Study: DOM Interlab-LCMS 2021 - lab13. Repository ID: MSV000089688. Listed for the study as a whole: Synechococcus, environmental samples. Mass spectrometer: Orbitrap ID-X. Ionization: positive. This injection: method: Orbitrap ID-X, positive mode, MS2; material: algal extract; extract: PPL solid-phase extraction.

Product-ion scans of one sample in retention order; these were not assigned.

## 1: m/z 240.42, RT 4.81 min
59.11=100.0%; 103.18=42.7%; 147.25=29.6%; 173.54=20.0%; 223.37=17.7%;
173.55=10.0%; 240.40=9.1%; 89.15=5.5%; 181.26=5.1%; 168.87=4.2%;
96.62=4.1%; 240.43=4.1%

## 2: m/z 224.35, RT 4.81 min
224.35=100.0%; 114.08=75.4%; 93.16=61.3%; 165.22=40.6%; 160.13=39.2%;
132.11=35.9%; 142.10=25.6%; 121.18=24.1%; 79.13=20.3%; 58.12=12.9%;
155.14=11.3%; 183.17=10.4%; 59.11=10.2%; 91.14=10.2%; 60.14=7.3%;
73.01=7.0%; 156.13=6.7%; 95.14=6.5%; 57.00=5.5%; 119.17=4.8%;
166.29=4.8%; 201.17=4.5%

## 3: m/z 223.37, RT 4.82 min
59.11=100.0%; 114.08=70.9%; 142.10=39.9%; 103.18=26.1%; 223.40=23.2%;
160.13=17.2%; 223.37=16.4%; 132.10=12.5%; 147.25=10.0%; 93.16=6.7%;
98.07=6.5%; 156.13=5.6%; 165.22=4.6%; 57.00=4.6%; 138.10=4.2%;
205.35=4.1%; 141.10=4.0%

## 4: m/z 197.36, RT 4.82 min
197.36=100.0%; 179.33=53.4%; 114.08=12.2%; 173.54=9.5%; 58.12=9.2%;
73.01=8.6%; 122.20=8.4%; 179.28=7.8%; 82.15=7.7%; 197.32=7.6%;
197.31=7.4%; 132.10=7.4%; 116.08=7.1%; 91.04=5.7%; 133.23=5.2%;
109.18=5.1%; 161.26=4.7%; 113.09=4.7%; 57.02=4.5%; 197.40=4.5%;
179.30=4.3%; 128.15=4.2%

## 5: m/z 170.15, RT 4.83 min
115.09=100.0%; 129.08=48.6%; 170.26=45.8%; 55.99=29.5%; 147.11=26.0%;
138.12=19.7%; 170.34=18.1%; 170.29=15.2%; 55.11=8.9%; 170.15=7.9%;
170.32=7.5%; 97.06=6.9%; 112.19=6.9%; 147.13=5.7%; 110.17=5.2%;
142.09=5.1%; 69.14=4.7%; 93.15=4.5%; 55.71=4.5%; 74.60=4.5%;
166.80=4.4%; 72.82=4.4%

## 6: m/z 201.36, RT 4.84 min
72.12=100.0%; 100.17=92.3%; 201.36=72.9%; 201.40=31.9%; 98.19=24.8%;
169.30=17.8%; 59.11=7.6%; 115.24=5.1%

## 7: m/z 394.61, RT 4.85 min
394.61=100.0%; 190.31=82.6%; 230.38=68.5%; 336.51=58.8%; 107.18=35.3%;
212.35=28.7%; 248.41=27.8%; 75.12=27.1%; 158.25=20.3%; 172.28=18.3%;
171.27=14.0%; 318.49=12.1%; 394.74=9.8%; 173.54=8.1%; 191.32=7.4%;
173.55=6.9%; 73.10=6.9%; 231.39=6.7%; 374.77=4.3%; 274.14=3.7%;
109.13=3.7%; 267.80=3.6%

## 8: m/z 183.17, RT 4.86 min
114.08=100.0%; 119.09=23.7%; 99.14=18.0%; 57.00=15.8%; 132.10=13.8%;
142.10=13.2%; 85.16=12.1%; 91.04=10.4%; 183.28=10.3%; 183.33=10.3%;
142.12=9.2%; 73.01=8.1%; 95.18=7.7%; 123.20=7.3%; 125.18=6.9%;
81.15=6.7%; 97.16=6.7%; 183.37=6.4%; 98.07=6.4%; 165.30=6.2%;
137.23=6.1%; 165.25=6.1%

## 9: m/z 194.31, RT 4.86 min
194.31=100.0%; 135.18=85.4%; 130.15=20.1%; 58.12=18.8%; 194.35=15.0%;
112.08=14.0%; 176.32=10.9%; 173.55=10.3%; 107.16=8.6%; 112.10=7.3%;
110.07=6.7%; 130.11=6.2%; 148.17=5.6%; 71.03=5.6%; 173.54=5.2%;
71.01=5.0%; 149.21=4.8%; 153.18=4.3%

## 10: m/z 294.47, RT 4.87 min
294.47=100.0%; 276.47=10.2%; 124.16=9.4%; 294.50=8.6%; 173.54=8.2%;
276.43=5.9%; 166.25=4.4%; 287.69=3.9%; 232.40=3.8%; 126.58=3.7%;
163.24=3.6%; 143.53=3.5%; 190.73=3.4%; 59.80=3.3%; 60.58=3.3%;
152.93=3.3%; 59.11=3.2%; 196.71=3.2%; 78.95=3.0%; 63.71=2.9%

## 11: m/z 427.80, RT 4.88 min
231.35=100.0%; 213.32=50.6%; 129.18=45.3%; 111.15=35.5%; 411.63=31.0%;
101.16=26.8%; 71.16=24.5%; 147.21=23.5%; 85.19=22.4%; 175.27=18.2%;
269.48=15.3%; 89.15=14.2%; 133.22=10.8%; 173.55=10.7%; 99.14=9.7%;
157.24=9.6%; 380.94=5.2%; 331.82=4.8%; 176.87=4.8%; 75.98=4.4%;
105.02=4.4%

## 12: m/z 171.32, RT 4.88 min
171.32=100.0%; 72.12=73.7%; 89.16=52.0%; 55.11=27.1%; 83.17=24.4%;
131.10=20.7%; 97.10=12.8%; 89.04=9.8%; 108.06=9.0%; 149.12=7.1%;
130.14=7.0%; 171.27=6.1%; 57.13=5.2%; 153.24=4.8%; 148.16=4.4%;
75.78=4.2%; 90.03=4.1%; 72.00=3.8%; 119.24=3.7%; 51.18=3.7%;
72.99=3.6%; 107.19=3.6%

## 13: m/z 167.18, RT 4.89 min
85.04=100.0%; 167.28=29.4%; 167.32=28.0%; 103.07=22.3%; 167.29=15.1%;
121.10=9.6%; 57.02=8.9%; 126.11=8.7%; 144.14=8.7%; 84.13=5.3%;
126.22=5.3%; 150.28=4.8%

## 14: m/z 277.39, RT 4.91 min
231.34=100.0%; 277.39=80.6%; 259.36=15.1%; 214.13=12.8%; 277.43=10.8%;
277.48=10.2%; 245.37=9.5%; 241.34=8.8%

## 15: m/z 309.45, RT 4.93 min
120.20=100.0%; 166.25=69.0%; 84.13=34.9%; 144.21=13.2%; 309.45=11.2%;
292.41=9.1%; 59.11=8.7%; 186.28=7.7%; 246.36=6.1%; 131.18=5.2%

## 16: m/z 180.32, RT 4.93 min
180.32=100.0%; 57.02=64.2%; 98.09=13.8%; 162.29=13.6%; 120.20=6.2%;
121.22=6.1%; 163.27=5.9%; 107.19=5.5%; 180.28=5.3%; 116.12=4.6%;
135.25=4.3%; 124.20=4.1%; 58.12=3.5%; 93.16=3.4%; 114.08=3.3%;
107.18=2.8%

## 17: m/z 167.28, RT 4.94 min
167.28=100.0%; 85.04=66.2%; 84.13=20.0%; 126.22=15.5%; 103.07=13.3%;
121.10=6.7%; 125.23=6.5%; 57.02=5.3%; 126.11=4.1%; 56.11=3.8%;
167.32=3.8%; 144.14=3.4%

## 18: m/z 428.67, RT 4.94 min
411.63=100.0%; 89.15=33.1%; 133.22=23.5%; 87.13=23.3%; 111.15=20.5%;
173.54=17.5%; 99.14=16.6%; 155.22=14.3%; 412.63=14.2%; 69.10=11.1%;
261.39=10.8%; 129.18=9.2%; 231.35=8.9%; 71.16=8.6%; 101.16=6.5%;
83.13=6.4%; 137.20=5.5%; 371.88=4.2%; 330.03=4.0%

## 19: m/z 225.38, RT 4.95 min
225.38=100.0%; 85.04=76.4%; 207.35=63.0%; 225.35=50.1%; 162.17=41.5%;
118.10=33.3%; 99.14=27.3%; 225.42=25.9%; 144.14=23.4%; 93.16=18.0%;
94.17=16.1%; 166.22=15.7%; 103.07=15.2%; 114.08=15.2%; 162.13=14.2%;
107.19=12.8%; 117.09=11.4%; 167.27=10.8%; 100.21=9.6%; 123.20=9.4%;
160.13=9.3%; 126.11=9.3%

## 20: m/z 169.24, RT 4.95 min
169.24=100.0%; 123.20=13.3%; 169.34=13.1%; 112.19=6.8%; 95.18=6.4%;
128.15=5.5%; 109.17=4.0%; 100.12=4.0%; 118.15=3.0%; 151.23=2.7%;
79.13=2.6%; 125.18=2.4%; 84.16=2.3%; 97.16=2.3%; 81.15=2.0%;
146.17=2.0%; 105.11=1.9%; 105.17=1.8%; 110.12=1.8%; 67.12=1.8%;
115.09=1.7%; 55.07=1.6%

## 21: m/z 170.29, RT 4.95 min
112.19=100.0%; 84.16=33.9%; 170.29=17.7%

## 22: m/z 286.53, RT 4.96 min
286.53=100.0%; 156.29=67.9%; 100.17=32.9%; 177.24=25.4%; 173.54=6.4%;
173.55=6.4%; 170.32=5.6%; 286.46=5.5%; 251.45=5.5%; 163.24=5.4%;
71.16=5.2%; 99.18=5.0%; 81.15=4.8%; 157.30=4.2%; 97.10=3.8%;
246.29=3.4%; 72.15=3.4%; 127.43=3.4%; 217.24=3.3%; 139.08=3.3%;
203.91=3.2%; 60.94=3.2%

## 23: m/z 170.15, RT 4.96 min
112.19=100.0%; 84.16=28.2%; 170.29=18.9%; 115.09=4.6%

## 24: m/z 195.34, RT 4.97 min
195.34=100.0%; 114.08=81.3%; 195.31=72.6%; 195.28=43.2%; 89.15=29.6%;
177.31=29.1%; 73.01=28.0%; 138.20=27.6%; 110.07=17.4%; 91.04=15.3%;
132.11=15.3%; 153.29=12.9%; 133.22=9.4%; 154.10=8.6%; 113.08=7.4%;
72.02=6.8%; 181.24=6.5%; 136.18=6.4%; 173.54=5.0%; 110.18=4.9%;
135.19=4.9%; 83.14=4.8%

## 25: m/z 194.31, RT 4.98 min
194.31=100.0%; 135.18=18.7%; 137.18=14.6%; 194.35=5.3%; 176.32=5.0%;
58.12=3.3%; 130.15=3.3%; 173.54=3.0%; 112.08=2.9%; 107.16=2.5%;
148.17=1.9%; 71.01=1.8%; 149.21=1.6%; 152.22=1.6%; 150.20=1.6%;
102.12=1.3%; 164.23=1.3%; 71.03=1.3%; 130.11=1.2%; 153.18=1.2%;
110.07=1.1%; 107.11=1.0%

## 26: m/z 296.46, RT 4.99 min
296.48=100.0%; 204.34=79.2%; 233.16=66.5%; 215.13=47.9%; 103.14=44.4%;
296.43=26.6%; 89.15=26.2%; 159.09=21.5%; 87.13=21.1%; 85.04=18.6%;
205.14=15.0%; 131.20=14.7%; 187.11=13.1%; 251.40=11.2%; 279.42=10.9%;
296.53=10.8%; 177.11=10.7%; 133.22=9.7%; 173.55=9.3%; 176.32=9.2%;
251.19=8.9%; 175.27=8.3%

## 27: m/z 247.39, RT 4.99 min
229.36=100.0%; 247.39=31.7%; 186.30=14.3%; 214.32=9.9%; 247.43=7.4%;
201.34=6.4%

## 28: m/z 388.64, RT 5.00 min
89.15=100.0%; 133.22=69.2%; 371.60=61.8%; 177.29=21.6%; 372.60=10.2%;
327.53=4.7%; 283.46=4.7%; 134.22=4.1%

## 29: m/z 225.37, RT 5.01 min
99.14=100.0%; 183.32=42.9%; 107.19=37.8%; 167.27=36.4%; 123.20=33.3%;
85.04=31.1%; 71.12=30.6%; 109.17=23.1%; 225.35=21.8%; 225.37=20.3%;
149.24=19.3%; 144.14=16.2%; 123.24=16.0%; 121.22=14.4%; 118.10=14.3%;
162.17=14.2%; 125.22=12.0%; 225.38=11.3%; 93.16=10.9%; 114.08=10.8%;
225.42=10.7%; 85.11=8.7%

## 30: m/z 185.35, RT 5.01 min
185.35=100.0%; 85.04=19.2%; 167.32=18.2%; 103.07=3.9%; 98.18=3.4%;
126.11=2.3%; 138.25=2.2%; 144.14=1.7%; 58.12=1.5%; 85.16=1.5%;
126.25=1.5%; 118.10=1.2%; 121.10=1.2%; 124.22=1.2%; 173.54=1.1%;
123.21=1.1%; 57.02=1.0%

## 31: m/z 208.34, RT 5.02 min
85.04=100.0%; 103.07=21.6%; 126.11=19.0%; 144.14=15.9%; 208.34=15.7%;
121.10=7.5%

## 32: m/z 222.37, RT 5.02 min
222.37=100.0%; 222.33=45.4%; 204.34=20.8%; 58.12=19.9%; 119.17=18.5%;
178.30=15.5%; 135.18=15.4%; 91.14=13.5%; 163.20=9.5%; 181.27=8.1%;
112.08=7.6%; 222.41=6.5%; 130.11=5.7%; 176.32=5.0%; 106.17=4.6%;
173.54=4.6%; 163.24=4.5%; 118.16=4.4%; 158.13=3.8%; 113.08=3.3%;
107.16=3.1%; 204.30=3.0%

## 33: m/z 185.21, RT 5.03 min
185.35=100.0%; 85.04=33.6%; 167.32=14.5%; 103.07=6.4%; 126.11=3.8%;
144.14=3.6%; 98.18=2.7%; 121.10=2.4%; 138.25=2.2%; 118.10=1.8%;
58.12=1.6%; 126.25=1.6%; 124.22=1.6%; 84.13=1.5%; 85.16=1.5%;
173.54=1.5%; 57.02=1.4%

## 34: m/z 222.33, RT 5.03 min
222.37=100.0%; 222.33=46.5%; 204.34=24.7%; 58.12=19.3%; 119.17=18.5%;
135.18=15.9%; 178.30=12.9%; 91.14=12.2%; 163.20=8.0%; 112.08=7.9%;
181.27=6.7%; 176.32=5.4%; 130.11=4.8%; 106.17=4.7%; 173.55=4.7%;
158.13=4.6%; 118.16=4.5%; 181.30=4.3%; 222.40=4.0%; 163.24=4.0%;
135.21=3.3%; 99.14=2.5%

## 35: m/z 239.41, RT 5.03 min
239.41=100.0%; 221.38=13.0%; 181.27=11.6%; 89.15=11.3%; 109.21=10.0%;
173.54=7.0%; 221.35=5.2%; 239.39=5.2%; 95.18=5.1%; 239.36=5.0%;
133.22=4.6%; 95.14=4.5%; 125.20=3.7%; 127.24=3.6%; 99.14=3.1%;
114.10=2.9%; 139.21=2.8%; 123.14=2.7%; 80.07=2.5%; 130.89=2.5%;
220.22=2.3%; 231.22=2.3%

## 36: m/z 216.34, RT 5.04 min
181.27=100.0%; 199.29=25.6%; 95.14=19.7%; 163.24=17.3%; 135.21=16.6%;
99.14=14.1%; 216.32=9.4%; 139.21=9.1%; 175.15=8.8%; 111.19=8.5%;
93.04=6.8%; 93.16=6.5%; 153.24=6.3%; 121.18=6.0%; 198.38=5.5%;
216.35=5.4%; 173.54=5.3%; 134.06=5.0%; 201.77=4.8%; 97.16=4.7%;
152.09=4.6%

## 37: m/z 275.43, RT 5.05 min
86.18=100.0%; 146.26=67.6%; 84.13=28.5%; 258.39=13.2%; 275.43=12.2%;
130.18=10.1%; 212.34=7.0%; 198.31=6.6%; 184.32=6.5%; 69.14=5.6%

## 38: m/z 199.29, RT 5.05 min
74.17=100.0%; 95.14=88.6%; 181.27=62.9%; 115.09=60.9%; 199.38=44.8%;
55.99=34.6%; 100.17=32.1%; 135.21=25.1%; 99.14=24.2%; 163.24=23.9%;
93.16=22.7%; 139.21=19.8%; 159.12=19.6%; 55.11=16.1%; 107.10=16.1%;
97.06=15.8%; 199.34=14.7%; 136.08=14.0%; 111.19=12.3%; 72.12=12.0%;
97.16=11.9%; 125.13=11.8%

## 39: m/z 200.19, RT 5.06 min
115.09=100.0%; 55.99=52.1%; 159.12=31.2%; 138.12=25.2%; 136.08=25.2%;
154.11=19.9%; 177.15=13.2%; 73.01=7.6%; 97.06=7.6%; 91.04=7.6%;
173.54=6.5%; 126.09=5.8%; 129.08=5.7%; 108.06=5.5%; 118.08=5.2%;
200.31=4.1%; 114.08=4.1%

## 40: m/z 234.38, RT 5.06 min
195.28=100.0%; 110.07=62.6%; 154.10=34.3%; 173.15=30.4%; 178.30=28.8%;
208.22=27.9%; 190.31=24.5%; 150.24=21.8%; 138.20=20.4%; 173.55=20.0%;
150.28=16.3%; 218.37=14.4%; 190.35=14.2%; 218.33=13.5%; 149.12=13.4%;
91.07=13.3%; 228.84=13.3%; 186.54=12.5%; 179.94=12.5%; 79.10=11.6%;
173.53=11.5%; 69.98=11.2%

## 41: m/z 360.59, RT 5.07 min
202.34=100.0%; 184.32=76.3%; 360.59=65.5%; 173.54=22.0%; 138.19=17.3%;
270.44=16.3%; 288.47=15.2%; 252.41=13.0%; 166.29=12.2%; 228.39=10.7%;
342.57=10.6%; 114.17=9.5%; 234.38=8.9%; 185.32=6.6%; 203.35=6.6%;
226.37=6.5%; 133.85=5.3%; 129.15=5.0%; 249.18=5.0%; 154.97=4.7%;
97.05=4.5%; 351.42=4.5%

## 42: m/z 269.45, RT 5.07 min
269.45=100.0%; 115.24=30.5%; 251.42=15.6%; 112.19=14.8%; 228.46=13.8%;
205.22=9.2%; 85.15=9.1%; 173.54=8.5%; 269.40=8.3%; 57.13=7.8%;
95.18=7.7%; 70.13=7.3%; 109.21=5.9%; 155.22=5.8%; 237.40=5.5%;
251.45=5.3%; 86.15=5.2%; 223.25=4.9%; 182.08=3.8%

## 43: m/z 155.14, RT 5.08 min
155.31=100.0%; 114.08=13.6%; 73.15=10.3%; 91.04=8.1%; 73.01=8.1%;
132.10=7.9%; 114.20=6.3%; 55.11=3.2%; 155.14=3.0%; 109.21=2.8%;
71.13=2.1%; 155.27=1.9%; 83.17=1.8%; 109.07=1.5%; 127.20=1.4%;
67.12=1.3%; 155.22=1.2%; 109.17=1.2%; 81.28=1.1%; 130.61=1.1%;
70.07=1.1%; 68.62=1.0%

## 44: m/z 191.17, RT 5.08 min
106.07=100.0%; 150.10=34.4%; 150.18=18.2%; 150.28=10.9%; 191.34=10.8%;
191.24=8.4%; 168.13=8.2%; 173.54=8.1%; 191.26=7.4%; 173.55=5.9%;
185.38=5.4%; 88.00=5.1%; 191.27=5.0%; 123.03=4.8%; 191.32=4.8%;
142.44=4.8%; 191.30=4.8%; 158.89=4.7%; 53.07=4.4%; 151.50=4.4%;
144.74=4.3%; 93.22=4.2%

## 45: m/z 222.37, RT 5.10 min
114.08=100.0%; 93.16=67.0%; 142.10=50.3%; 165.22=43.2%; 121.18=27.1%;
160.13=21.6%; 79.13=21.2%; 58.12=14.4%; 132.11=12.9%; 91.14=12.4%;
60.14=9.9%; 98.07=9.8%; 119.17=7.2%; 57.00=7.1%; 95.14=6.3%;
156.13=5.3%; 193.33=4.4%; 183.17=4.4%; 73.01=4.1%

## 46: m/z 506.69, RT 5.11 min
245.38=100.0%; 227.35=67.4%; 173.54=27.8%; 189.30=25.7%; 471.62=18.8%;
171.27=17.7%; 246.39=16.7%; 125.22=13.9%; 228.36=12.0%; 173.55=10.4%;
82.33=7.2%; 359.89=5.9%; 306.77=5.3%; 144.54=5.1%; 361.21=5.1%;
84.49=5.1%; 156.95=5.0%; 138.45=5.0%; 132.99=4.9%; 170.64=4.8%;
74.76=4.7%

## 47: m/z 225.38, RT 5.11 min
85.04=100.0%; 225.35=72.4%; 225.38=70.7%; 162.17=53.1%; 118.10=43.4%;
194.31=40.1%; 225.42=38.5%; 144.14=33.5%; 94.17=24.9%; 173.55=24.5%;
166.22=19.6%; 93.16=19.3%; 114.08=18.0%; 117.09=17.9%; 162.13=17.7%;
103.07=16.7%; 185.21=15.4%; 207.35=14.0%; 141.14=12.8%; 179.33=11.9%;
123.21=11.8%; 122.19=11.3%

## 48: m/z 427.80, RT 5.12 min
231.35=100.0%; 213.32=52.9%; 111.15=18.3%; 129.18=17.7%; 175.27=16.9%;
85.19=16.6%; 157.24=13.8%; 411.63=13.5%; 71.16=11.1%; 101.16=10.8%;
147.21=10.6%; 269.48=7.7%; 249.38=6.2%; 83.17=5.2%

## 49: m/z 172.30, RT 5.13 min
109.21=100.0%; 127.24=26.0%; 69.14=13.1%; 67.12=8.3%

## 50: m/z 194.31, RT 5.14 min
194.31=100.0%; 135.18=44.4%; 130.15=12.8%; 194.35=12.2%; 112.08=11.9%;
58.12=10.4%; 107.16=7.9%; 176.32=6.5%; 149.21=4.5%; 110.07=4.4%;
102.12=4.1%; 71.03=3.6%; 71.01=3.4%; 176.28=3.2%; 112.10=2.8%;
173.54=2.6%; 120.20=2.4%; 112.12=2.3%; 109.07=1.9%; 89.04=1.8%

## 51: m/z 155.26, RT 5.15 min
155.31=100.0%; 109.21=68.6%; 73.01=43.6%; 114.08=42.5%; 73.15=36.4%;
91.04=34.6%; 67.12=27.4%; 114.20=24.2%; 69.14=24.0%; 55.11=12.9%;
132.11=9.2%; 81.15=7.2%; 109.07=6.8%; 91.14=6.1%; 71.12=5.7%;
155.26=5.4%; 83.17=5.1%; 95.18=5.0%; 68.05=4.9%; 122.90=4.7%;
108.23=4.7%; 97.16=4.6%

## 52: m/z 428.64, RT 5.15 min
231.35=100.0%; 213.32=53.9%; 175.27=21.4%; 157.24=9.7%; 232.36=9.5%;
83.17=6.5%; 111.19=4.7%; 249.38=4.4%; 214.33=4.1%

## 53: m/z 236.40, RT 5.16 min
236.40=100.0%; 236.36=39.5%; 218.33=24.8%; 195.28=22.3%; 154.10=13.4%;
110.07=13.0%; 195.31=10.7%; 173.54=10.0%; 173.15=8.5%; 218.37=7.2%;
138.20=7.2%; 177.23=6.7%; 214.13=6.2%; 236.37=5.0%; 150.11=4.0%;
127.10=3.8%; 97.30=3.8%; 173.12=3.7%; 87.13=3.5%; 55.99=3.5%;
95.18=3.2%; 54.51=3.1%

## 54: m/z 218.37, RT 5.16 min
218.37=100.0%; 200.34=57.1%; 177.15=28.3%; 115.09=25.1%; 218.38=23.9%;
195.18=17.7%; 158.25=15.8%; 144.22=10.5%; 159.26=7.3%; 185.30=6.7%;
55.99=6.0%; 218.21=5.7%; 175.31=5.5%; 138.12=5.0%; 173.55=4.7%;
172.28=4.3%; 160.27=4.3%; 133.11=4.2%; 132.21=3.7%; 105.09=3.6%;
136.08=3.6%; 174.30=3.1%

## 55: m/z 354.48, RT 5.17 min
331.45=100.0%; 354.59=27.3%; 267.18=27.0%; 274.37=20.7%; 249.15=18.5%;
173.54=13.6%; 354.48=10.4%; 354.54=9.4%; 85.04=8.1%; 300.44=7.5%;
103.18=7.0%; 263.93=6.9%; 171.79=6.5%; 130.21=6.5%; 193.10=6.4%;
206.00=6.3%; 87.13=6.3%; 256.34=6.3%; 95.46=6.2%; 213.98=5.6%;
80.10=5.6%; 130.94=5.5%

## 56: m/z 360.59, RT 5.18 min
360.60=100.0%; 174.28=80.4%; 88.16=22.5%; 156.26=21.9%; 173.54=13.9%;
342.57=11.4%; 288.47=11.3%; 130.22=7.9%; 100.17=6.2%; 270.44=6.1%;
138.23=5.5%; 202.34=5.1%; 324.54=4.8%; 252.41=4.7%; 184.32=4.5%;
163.24=3.9%

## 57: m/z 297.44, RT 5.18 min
297.44=100.0%; 252.37=38.0%; 233.16=34.4%; 279.41=32.0%; 215.13=29.7%;
256.52=19.0%; 168.27=17.1%; 159.09=16.4%; 85.04=15.7%; 297.48=15.1%;
279.51=9.7%; 205.14=9.4%; 152.18=8.4%; 251.19=8.2%; 187.11=7.8%;
280.39=7.7%; 173.54=7.6%; 297.51=6.7%; 95.14=4.5%; 229.17=4.4%;
109.21=4.4%; 161.26=4.3%

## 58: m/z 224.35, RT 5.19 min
224.35=100.0%; 114.08=71.4%; 93.16=64.6%; 165.22=40.6%; 160.13=36.1%;
132.11=32.9%; 121.18=24.9%; 142.10=22.9%; 79.13=22.4%; 91.14=13.8%;
58.12=13.4%; 155.14=11.6%; 60.14=10.1%; 73.01=8.9%; 183.17=8.6%;
156.13=7.6%; 119.17=5.3%; 95.14=4.6%; 57.00=4.3%; 201.17=4.1%;
91.04=4.0%; 224.41=4.0%

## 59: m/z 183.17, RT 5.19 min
114.08=100.0%; 183.33=60.4%; 124.20=30.9%; 165.30=26.8%; 119.09=21.7%;
142.10=19.1%; 132.11=18.3%; 57.00=17.6%; 99.14=12.5%; 123.21=12.1%;
123.20=10.0%; 142.12=9.8%; 73.01=8.1%; 91.04=8.1%; 81.15=7.4%;
183.28=7.0%; 160.13=6.8%; 166.29=6.7%; 101.06=6.6%; 173.54=6.5%;
95.18=6.5%; 96.16=6.2%

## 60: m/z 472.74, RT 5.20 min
455.70=100.0%; 89.15=49.2%; 472.83=40.9%; 133.22=31.3%; 456.70=28.2%;
87.13=20.1%; 111.15=17.9%; 155.22=17.1%; 99.14=16.2%; 173.55=11.0%;
173.54=9.9%; 212.33=8.9%; 305.46=8.1%; 69.10=7.4%; 275.42=6.8%;
472.75=6.2%; 177.29=6.1%; 125.18=5.8%; 151.25=5.7%; 131.20=5.6%;
175.27=5.4%

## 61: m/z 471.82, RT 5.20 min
471.82=100.0%; 455.70=94.5%; 89.15=27.7%; 133.22=18.8%; 87.13=14.6%;
111.15=14.4%; 155.22=11.9%; 99.14=11.8%; 173.54=11.7%; 114.20=10.2%;
358.62=9.3%; 209.37=7.1%; 261.39=7.1%; 228.39=6.7%; 453.79=6.5%;
275.42=6.3%; 305.46=5.7%; 227.40=5.1%; 322.57=5.0%; 69.10=4.0%

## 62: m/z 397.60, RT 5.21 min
217.36=100.0%; 125.22=38.5%; 143.25=32.5%; 97.20=19.6%; 173.54=18.9%;
218.36=8.2%; 397.57=7.1%; 290.35=6.8%; 107.19=6.1%; 76.37=5.5%;
130.72=5.2%; 138.11=5.1%; 73.58=5.1%; 89.42=5.0%; 172.21=4.9%;
95.37=4.8%; 129.86=4.8%; 235.39=4.8%; 109.23=4.7%; 173.55=4.6%;
76.90=4.6%; 379.06=4.5%

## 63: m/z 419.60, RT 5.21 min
419.60=100.0%; 149.17=57.8%; 71.16=33.6%; 85.19=24.0%; 173.54=16.3%;
173.55=9.2%; 120.31=5.4%; 229.24=4.9%; 65.13=4.9%; 274.10=4.8%;
102.62=4.6%; 96.61=4.6%; 91.90=4.4%; 206.48=4.4%; 123.57=4.4%;
335.73=4.4%; 75.81=4.3%; 134.07=4.2%; 96.19=4.2%; 110.19=3.9%
